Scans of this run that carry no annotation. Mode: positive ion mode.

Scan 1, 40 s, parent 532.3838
mz <- c(515.359, 89.122, 321.209, 164.961, 211.209, 359.379, 327.920, 253.036, 120.977, 259.816)
abundance <- c(100, 80, 64, 35, 22, 21, 20, 15, 14, 13)

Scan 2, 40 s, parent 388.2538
mz <- c(371.242, 133.091, 129.021, 146.959, 89.007, 177.030, 241.053, 110.961, 71.048, 259.244)
abundance <- c(100, 50, 50, 45, 32, 19, 16, 16, 8, 8)

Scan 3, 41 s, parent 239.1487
mz <- c(89.114, 133.134, 221.142, 177.086, 151.040, 132.826, 164.934, 120.979, 142.874, 91.048)
abundance <- c(100, 60, 22, 22, 10, 8, 6, 6, 6, 5)

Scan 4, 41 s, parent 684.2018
mz <- c(429.233, 355.063, 358.713, 533.815, 263.014, 282.938, 225.232, 220.909, 222.927, 479.870)
abundance <- c(100, 30, 26, 18, 17, 16, 13, 12, 10, 10)

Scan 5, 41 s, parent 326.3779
mz <- c(183.105, 186.183, 309.205, 280.023, 233.007, 284.025, 178.809, 250.974, 258.942, 322.219)
abundance <- c(100, 91, 49, 39, 17, 13, 13, 12, 12, 11)

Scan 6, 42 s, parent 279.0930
mz <- c(223.043, 251.006, 148.879, 195.137, 219.060, 201.113, 179.028, 166.991, 86.897, 194.806)
abundance <- c(100, 83, 64, 55, 45, 19, 18, 16, 14, 13)

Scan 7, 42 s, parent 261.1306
mz <- c(243.092, 201.097, 217.057, 243.919, 202.943, 187.050, 193.149, 244.238, 107.123, 165.031)
abundance <- c(100, 70, 44, 24, 22, 22, 18, 18, 15, 14)

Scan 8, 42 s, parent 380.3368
mz <- c(195.140, 363.352, 133.105, 89.061, 90.983, 233.117, 177.022, 243.753, 102.021, 106.993)
abundance <- c(100, 31, 24, 20, 17, 6, 6, 5, 4, 4)

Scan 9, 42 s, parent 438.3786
mz <- c(239.046, 133.004, 421.327, 89.091, 341.885, 392.959, 287.259, 361.329, 307.715, 326.072)
abundance <- c(100, 47, 23, 22, 8, 7, 7, 7, 7, 7)

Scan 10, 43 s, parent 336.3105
mz <- c(151.057, 85.026, 171.092, 257.793, 88.918, 300.691, 319.987, 146.908, 295.254, 248.924)
abundance <- c(100, 17, 13, 13, 12, 11, 7, 7, 6, 6)

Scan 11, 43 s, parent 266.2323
mz <- c(98.950, 249.122, 58.914, 116.962, 72.979, 142.891, 177.086, 133.077, 209.179, 89.023)
abundance <- c(100, 10, 10, 9, 8, 8, 7, 7, 7, 7)

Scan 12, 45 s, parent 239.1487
mz <- c(89.025, 133.071, 177.224, 179.174, 123.133, 165.003, 151.061, 223.285, 222.098, 112.932)
abundance <- c(100, 52, 17, 15, 11, 11, 11, 8, 8, 8)

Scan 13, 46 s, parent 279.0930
mz <- c(251.048, 223.042, 148.948, 167.071, 195.097, 219.039, 233.179, 81.037, 176.906, 238.038)
abundance <- c(100, 88, 46, 35, 29, 28, 25, 23, 22, 22)

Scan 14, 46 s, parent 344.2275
mz <- c(327.107, 88.982, 177.073, 309.381, 184.091, 132.935, 227.082, 170.955, 163.866, 151.189)
abundance <- c(100, 36, 18, 13, 12, 11, 10, 9, 8, 7)

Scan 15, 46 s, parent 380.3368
mz <- c(195.238, 89.066, 363.257, 132.978, 177.120, 108.018, 297.676, 151.068, 250.013, 265.165)
abundance <- c(100, 41, 36, 29, 14, 10, 9, 9, 8, 7)

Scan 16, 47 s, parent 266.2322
mz <- c(98.920, 221.147, 211.091, 249.972, 148.879, 160.084, 89.036, 117.023, 135.011, 167.190)
abundance <- c(100, 21, 11, 11, 9, 7, 6, 6, 6, 5)

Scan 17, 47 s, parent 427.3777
mz <- c(129.045, 110.972, 269.271, 147.041, 409.320, 70.996, 392.065, 410.404, 164.929, 231.078)
abundance <- c(100, 87, 69, 44, 40, 38, 30, 29, 26, 19)

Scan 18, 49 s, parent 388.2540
mz <- c(371.265, 147.014, 89.071, 128.992, 177.107, 259.042, 133.081, 343.129, 308.919, 335.315)
abundance <- c(100, 70, 62, 55, 40, 22, 18, 12, 11, 10)

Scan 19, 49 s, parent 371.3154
mz <- c(129.023, 111.073, 147.026, 70.984, 101.078, 284.815, 268.170, 131.004, 236.015, 238.079)
abundance <- c(100, 53, 34, 23, 17, 13, 13, 6, 5, 5)

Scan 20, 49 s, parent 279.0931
mz <- c(219.089, 250.895, 223.118, 148.910, 201.148, 189.236, 167.141, 68.885, 233.113, 57.004)
abundance <- c(100, 65, 55, 48, 16, 15, 14, 10, 9, 9)

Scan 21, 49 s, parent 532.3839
mz <- c(515.389, 403.154, 515.982, 132.983, 309.168, 321.062, 258.994, 379.011, 276.789, 105.064)
abundance <- c(100, 29, 26, 14, 9, 9, 8, 7, 7, 6)

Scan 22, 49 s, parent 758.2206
mz <- c(281.046, 503.051, 429.111, 415.043, 340.850, 248.914, 341.172, 355.084, 712.699, 689.804)
abundance <- c(100, 67, 63, 37, 25, 25, 17, 13, 11, 7)

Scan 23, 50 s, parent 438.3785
mz <- c(239.065, 132.999, 403.355, 421.369, 85.976, 212.887, 102.882, 193.064, 267.221, 243.842)
abundance <- c(100, 22, 8, 7, 5, 5, 4, 4, 4, 4)

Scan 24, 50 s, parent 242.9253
mz <- c(107.010, 183.030, 201.073, 175.078, 112.884, 186.773, 198.001, 141.865, 186.067, 148.862)
abundance <- c(100, 60, 53, 34, 33, 27, 23, 23, 22, 22)

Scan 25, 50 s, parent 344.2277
mz <- c(133.080, 327.265, 89.046, 286.745, 275.921, 309.376, 257.026, 326.259, 327.710, 265.857)
abundance <- c(100, 80, 53, 40, 26, 21, 21, 17, 11, 11)

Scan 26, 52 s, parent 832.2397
mz <- c(354.896, 428.991, 220.963, 340.810, 149.002, 289.001, 503.413, 238.831, 281.058, 173.076)
abundance <- c(100, 25, 25, 17, 14, 13, 13, 12, 10, 9)

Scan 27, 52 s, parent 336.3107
mz <- c(151.055, 319.117, 83.005, 88.891, 226.825, 164.951, 204.916, 72.971, 275.742, 158.970)
abundance <- c(100, 21, 18, 18, 10, 10, 9, 8, 6, 4)

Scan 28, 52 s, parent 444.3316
mz <- c(427.394, 315.120, 176.996, 208.806, 133.093, 375.905, 88.992, 110.947, 381.045, 101.042)
abundance <- c(100, 76, 25, 22, 17, 15, 14, 14, 13, 13)

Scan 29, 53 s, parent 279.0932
mz <- c(223.019, 251.213, 148.999, 219.019, 194.926, 200.951, 134.875, 250.880, 74.017, 205.061)
abundance <- c(100, 85, 54, 48, 26, 23, 14, 13, 12, 11)

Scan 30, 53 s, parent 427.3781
mz <- c(147.069, 324.680, 85.027, 164.989, 71.065, 244.992, 129.044, 100.916, 371.899, 366.224)
abundance <- c(100, 64, 62, 50, 46, 43, 39, 32, 27, 18)

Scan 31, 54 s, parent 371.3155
mz <- c(129.096, 111.030, 147.012, 101.041, 71.096, 355.010, 208.985, 268.317, 284.825, 133.139)
abundance <- c(100, 66, 47, 25, 15, 8, 6, 5, 5, 4)

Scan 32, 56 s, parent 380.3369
mz <- c(195.138, 363.185, 150.954, 335.168, 89.036, 352.812, 132.933, 100.938, 90.872, 299.070)
abundance <- c(100, 35, 17, 15, 11, 11, 10, 8, 8, 7)

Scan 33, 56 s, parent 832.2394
mz <- c(299.062, 773.492, 472.687, 828.977, 215.805, 785.075, 506.145, 621.751, 303.737, 110.975)
abundance <- c(100, 87, 82, 77, 75, 74, 73, 70, 62, 48)

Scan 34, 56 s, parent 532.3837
mz <- c(515.409, 403.253, 277.212, 121.115, 328.768, 133.126, 87.103, 89.116, 240.160, 164.867)
abundance <- c(100, 63, 56, 17, 17, 16, 15, 15, 11, 11)

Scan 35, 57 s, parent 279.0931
mz <- c(251.081, 219.067, 222.979, 149.028, 195.057, 220.088, 167.027, 160.092, 80.993, 107.926)
abundance <- c(100, 59, 54, 50, 37, 16, 16, 14, 14, 13)

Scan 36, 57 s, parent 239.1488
mz <- c(89.095, 132.950, 220.981, 119.101, 192.932, 59.028, 180.925, 73.011, 94.885, 151.871)
abundance <- c(100, 34, 24, 8, 8, 8, 7, 7, 6, 5)

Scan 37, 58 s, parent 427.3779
mz <- c(129.037, 312.835, 301.142, 146.931, 322.970, 290.727, 110.965, 410.230, 281.225)
abundance <- c(100, 40, 33, 31, 26, 25, 23, 19, 16)

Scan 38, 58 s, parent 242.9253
mz <- c(159.921, 121.012, 226.108, 156.014, 158.079, 57.052, 202.185, 126.903, 97.075, 173.838)
abundance <- c(100, 59, 44, 43, 41, 41, 37, 26, 24, 21)

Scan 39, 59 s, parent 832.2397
mz <- c(355.206, 298.927, 414.931, 359.091, 415.356, 419.123, 543.755, 352.790, 503.109, 429.096)
abundance <- c(100, 32, 16, 13, 13, 13, 12, 10, 8, 8)

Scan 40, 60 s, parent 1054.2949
mz <- c(355.069, 147.114, 147.108, 299.060, 500.996, 400.377, 330.241, 799.394, 611.114, 254.045)
abundance <- c(100, 70, 52, 45, 39, 37, 36, 36, 36, 36)

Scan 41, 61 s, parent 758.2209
mz <- c(281.034, 503.094, 429.034, 340.987, 354.920, 265.149, 414.942, 690.618, 326.983, 298.781)
abundance <- c(100, 71, 52, 38, 34, 25, 16, 13, 11, 10)

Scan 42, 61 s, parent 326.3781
mz <- c(326.379, 182.973, 252.062, 309.730, 216.966, 179.214, 98.996, 131.020, 122.861, 121.055)
abundance <- c(100, 13, 11, 5, 4, 3, 3, 3, 2, 2)

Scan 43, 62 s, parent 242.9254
mz <- c(226.147, 159.964, 177.988, 56.906, 209.098, 172.861, 211.066, 113.848, 216.219, 214.911)
abundance <- c(100, 98, 79, 50, 35, 34, 29, 29, 27, 25)

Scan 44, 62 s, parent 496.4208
mz <- c(283.137, 132.981, 271.104, 479.460, 274.743, 479.765, 241.118, 479.158, 257.134, 206.990)
abundance <- c(100, 35, 23, 18, 17, 16, 13, 13, 9, 7)

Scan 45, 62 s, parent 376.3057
mz <- c(171.068, 358.838, 245.129, 334.161, 316.001, 358.225, 293.957, 217.795, 262.740, 89.016)
abundance <- c(100, 13, 9, 8, 8, 7, 6, 6, 4, 4)

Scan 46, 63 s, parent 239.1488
mz <- c(89.069, 132.957, 90.877, 151.022, 162.977, 215.797, 104.138, 207.107)
abundance <- c(100, 54, 12, 12, 10, 9, 8, 8)

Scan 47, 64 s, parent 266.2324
mz <- c(98.922, 154.842, 231.288, 58.932, 132.995, 239.117, 248.745, 207.136, 164.876, 249.280)
abundance <- c(100, 16, 10, 10, 8, 6, 6, 5, 4, 4)

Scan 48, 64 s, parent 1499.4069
mz <- c(147.114, 147.108, 147.100, 355.070, 686.075, 147.094, 581.815, 454.731, 580.206, 301.929)
abundance <- c(100, 96, 74, 60, 50, 50, 49, 46, 46, 40)

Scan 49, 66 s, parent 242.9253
mz <- c(106.913, 183.136, 177.897, 198.966, 200.894, 121.155, 98.941, 147.063, 108.935, 155.930)
abundance <- c(100, 92, 67, 66, 63, 48, 43, 39, 37, 37)

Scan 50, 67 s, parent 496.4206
mz <- c(283.147, 89.028, 133.052, 479.432, 176.987, 271.237, 194.956, 239.270, 131.163, 254.936)
abundance <- c(100, 35, 32, 17, 17, 11, 11, 9, 9, 7)

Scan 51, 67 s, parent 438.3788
mz <- c(239.250, 133.145, 89.023, 322.903, 369.863, 295.176, 221.198, 216.845)
abundance <- c(100, 86, 36, 13, 8, 7, 6, 6)

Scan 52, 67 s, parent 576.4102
mz <- c(559.422, 304.907, 277.162, 133.068, 283.244, 315.042, 515.421, 434.225, 247.175, 179.058)
abundance <- c(100, 62, 29, 22, 20, 17, 16, 16, 15, 15)

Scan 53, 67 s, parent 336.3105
mz <- c(151.090, 89.105, 251.881, 69.014, 286.166, 288.090, 142.882, 184.078)
abundance <- c(100, 29, 11, 10, 10, 10, 6, 6)

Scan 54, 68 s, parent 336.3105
mz <- c(319.292, 151.075, 290.914, 170.960, 292.036, 319.752, 318.754, 308.254, 224.078, 258.903)
abundance <- c(100, 24, 12, 7, 7, 7, 5, 5, 4, 4)

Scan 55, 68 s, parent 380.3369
mz <- c(195.121, 133.148, 88.932, 363.343, 106.920, 306.231, 244.275, 266.906, 121.024, 91.015)
abundance <- c(100, 40, 31, 27, 8, 8, 6, 6, 5, 5)

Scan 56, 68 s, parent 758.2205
mz <- c(281.055, 429.003, 503.066, 340.893, 415.174, 503.383, 354.966, 689.568, 265.093, 663.734)
abundance <- c(100, 51, 29, 25, 19, 10, 9, 8, 7, 7)

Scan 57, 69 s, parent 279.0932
mz <- c(251.082, 223.167, 219.140, 195.028, 148.971, 200.962, 261.163, 80.934, 90.905, 171.179)
abundance <- c(100, 78, 42, 34, 31, 26, 23, 19, 17, 15)

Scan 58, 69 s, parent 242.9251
mz <- c(106.935, 202.016, 181.890, 198.245, 155.048, 158.013, 144.855, 177.824, 228.119, 123.005)
abundance <- c(100, 43, 38, 33, 33, 32, 28, 27, 21, 20)

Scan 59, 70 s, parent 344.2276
mz <- c(327.207, 89.041, 132.967, 241.205, 265.232, 239.072, 260.087, 158.016, 163.080, 115.006)
abundance <- c(100, 24, 18, 18, 15, 11, 11, 8, 8, 7)

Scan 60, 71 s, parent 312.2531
mz <- c(183.055, 120.964, 93.089, 239.270, 252.224, 295.266, 211.103, 58.901)
abundance <- c(100, 24, 12, 8, 5, 5, 5, 3)

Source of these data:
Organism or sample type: Komagataella phaffii
Instrument: Orbitrap ID-X
Method: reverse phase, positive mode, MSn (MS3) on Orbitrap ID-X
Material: yeast cells
Study: Komagataella phaffii lipids RP IDX
Accession: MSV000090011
